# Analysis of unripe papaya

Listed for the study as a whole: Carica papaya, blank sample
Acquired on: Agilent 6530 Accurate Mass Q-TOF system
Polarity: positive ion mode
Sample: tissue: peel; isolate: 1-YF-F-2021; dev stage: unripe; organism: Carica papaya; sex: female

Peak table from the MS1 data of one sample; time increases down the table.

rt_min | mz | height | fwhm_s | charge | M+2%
10.60 | 186.961 | 1.6e3 | 6 | - | -
10.61 | 70.958 | 1.3e3 | 8 | - | -
10.61 | 204.982 | 1.2e3 | 1 | - | -
10.61 | 154.996 | 1.2e3 | 3 | - | -
10.63 | 122.053 | 2.9e3 | 22 | - | -
10.65 | 172.971 | 1.3e3 | 3 | - | -
10.65 | 191.954 | 2.1e3 | 23 | - | -
10.67 | 156.972 | 1.3e3 | 2 | - | -
10.67 | 142.053 | 1.2e3 | 7 | - | -
10.68 | 130.925 | 1.6e3 | 25 | - | -
10.69 | 204.985 | 1.2e3 | 6 | - | -
10.69 | 143.033 | 1.2e3 | 4 | - | -
10.70 | 189.973 | 1.3e3 | 2 | - | -
10.72 | 186.962 | 1.8e3 | 3 | - | -
10.72 | 98.975 | 1.5e3 | 4 | - | -
10.72 | 102.013 | 1.3e3 | 5 | - | -
10.72 | 175.017 | 1.3e3 | 8 | - | -
10.74 | 112.957 | 2.0e3 | 17 | - | -
10.74 | 189.967 | 1.3e3 | 2 | - | -
10.74 | 176.025 | 1.4e3 | 4 | - | -
10.75 | 154.967 | 1.3e3 | 7 | - | -
10.77 | 186.963 | 1.8e3 | 3 | - | -
10.78 | 176.028 | 1.7e3 | 24 | - | -
10.78 | 156.969 | 1.5e3 | 8 | - | -
10.78 | 204.983 | 1.4e3 | 8 | - | -
10.79 | 109.944 | 1.2e3 | 7 | - | -
10.80 | 189.963 | 1.4e3 | 3 | - | -
10.82 | 112.960 | 1.6e3 | 3 | - | -
10.82 | 99.968 | 1.5e3 | 27 | - | -
10.82 | 186.959 | 1.5e3 | 2 | - | -
10.85 | 182.980 | 2.9e3 | 2 | - | -
10.85 | 172.969 | 1.5e3 | 2 | - | -
10.85 | 154.967 | 1.3e3 | 1 | - | -
10.85 | 100.933 | 1.3e3 | 5 | - | -
10.87 | 159.969 | 1.5e3 | 22 | - | -
10.89 | 156.971 | 1.3e3 | 8 | - | -
10.90 | 100.937 | 1.3e3 | 3 | - | -
10.90 | 142.963 | 2.1e3 | 9 | - | -
10.91 | 233.983 | 1.3e3 | 3 | - | -
10.92 | 186.963 | 1.5e3 | 3 | - | -
10.92 | 98.974 | 1.4e3 | 6 | - | -
10.94 | 154.969 | 1.4e3 | 4 | - | -
10.95 | 172.974 | 1.7e3 | 3 | - | -
10.96 | 100.934 | 1.4e3 | 4 | - | -
11.00 | 204.983 | 1.3e3 | 8 | - | -
11.01 | 140.956 | 3.0e3 | 16 | - | -
11.03 | 186.964 | 1.6e3 | 8 | - | -
11.03 | 172.975 | 1.4e3 | 2 | - | -
11.03 | 98.973 | 1.2e3 | 4 | - | -
11.04 | 116.052 | 2.3e3 | 9 | - | -
11.05 | 142.962 | 2.7e3 | 2 | - | -
11.05 | 159.970 | 1.3e3 | 5 | - | -
11.05 | 156.971 | 1.3e3 | 17 | - | -
11.05 | 142.052 | 1.2e3 | 8 | - | -
11.05 | 959.964 | 2.0e3 | 21 | - | -
11.06 | 154.966 | 1.5e3 | 8 | - | -
11.06 | 189.966 | 1.3e3 | 7 | - | -
11.07 | 112.957 | 1.7e3 | 9 | - | -
11.08 | 98.977 | 1.3e3 | 4 | - | -
11.08 | 140.956 | 2.9e3 | 10 | - | -
11.10 | 143.960 | 1.9e3 | 14 | - | -
11.11 | 129.969 | 1.3e3 | 7 | - | -
11.11 | 159.971 | 1.3e3 | 2 | - | -
11.12 | 142.962 | 2.0e3 | 2 | - | -
11.12 | 112.956 | 1.8e3 | 8 | - | -
11.13 | 186.961 | 1.7e3 | 4 | - | -
11.13 | 89.940 | 1.3e3 | 22 | - | -
11.13 | 172.973 | 1.7e3 | 8 | - | -
11.14 | 176.031 | 1.5e3 | 2 | - | -
11.16 | 122.053 | 3.0e3 | 22 | - | -
11.17 | 100.934 | 1.7e3 | 5 | - | -
11.19 | 98.975 | 1.4e3 | 4 | - | -
11.19 | 694.139 | 1.3e3 | 11 | - | -
11.23 | 117.935 | 2.0e3 | 53 | - | -
11.23 | 131.930 | 1.8e3 | 24 | - | -
11.24 | 142.961 | 1.7e3 | 3 | - | -
11.28 | 142.962 | 2.4e3 | 21 | - | -
11.28 | 186.960 | 1.9e3 | 2 | - | -
11.29 | 99.968 | 1.7e3 | 20 | - | -
11.29 | 113.963 | 2.1e3 | 45 | - | -
11.30 | 143.033 | 1.2e3 | 8 | - | -
11.30 | 100.934 | 1.3e3 | 4 | - | -
11.31 | 99.927 | 1.5e3 | 27 | - | -
11.31 | 112.958 | 1.8e3 | 58 | - | -
11.31 | 130.925 | 1.6e3 | 9 | - | -
11.31 | 156.971 | 1.6e3 | 5 | - | -
11.31 | 189.966 | 1.4e3 | 5 | - | -
11.32 | 139.965 | 1.9e3 | 10 | - | -
11.34 | 176.030 | 1.6e3 | 2 | - | -
11.34 | 186.961 | 1.6e3 | 3 | - | -
11.36 | 204.984 | 1.6e3 | 22 | - | -
11.39 | 172.975 | 1.6e3 | 2 | - | -
11.39 | 193.046 | 1.3e3 | 14 | - | -
11.39 | 176.028 | 1.5e3 | 4 | - | -
11.40 | 172.970 | 1.3e3 | 2 | - | -
11.40 | 100.936 | 1.3e3 | 3 | - | -
11.42 | 199.999 | 2.7e3 | 86 | - | -
11.42 | 159.969 | 1.5e3 | 10 | - | -
11.42 | 143.960 | 2.0e3 | 19 | - | -
11.42 | 130.927 | 1.3e3 | 2 | - | -
